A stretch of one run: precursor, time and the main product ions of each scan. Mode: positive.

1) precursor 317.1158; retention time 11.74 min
317.1144 100
299.1739 2
274.9743 6
258.9871 2
256.9641 20
256.9345 2
231.9707 4
215.0601 2
98.9761 6
88.1120 2

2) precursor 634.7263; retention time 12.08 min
634.7217 100
632.6849 1
617.4234 3
616.6150 1
575.0626 1
291.2307 1
133.0845 1
88.1115 1

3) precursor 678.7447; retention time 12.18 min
678.7484 57
661.4508 3
580.5367 1
358.2820 1
356.3880 100
340.2730 2
339.2704 1
338.3769 2

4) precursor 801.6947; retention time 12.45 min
801.6919 100
760.7133 1
743.4539 1
742.4790 1
741.4846 1
573.4730 1
545.4456 1
537.4942 1
523.4781 1
184.0711 1

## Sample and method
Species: Homo sapiens
Sample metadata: treatment: oleic acid; medium: delipidated serum DMEM; dose: 200 uM; material: cells; genotype: non-target control; method: QTOF positive mode; strain: Huh7 Lok cell line; time: 24 h
Study: Metabolomics Workbench ST000685 - GNPS - Lipidomics analysis for human liver cell lines
Repository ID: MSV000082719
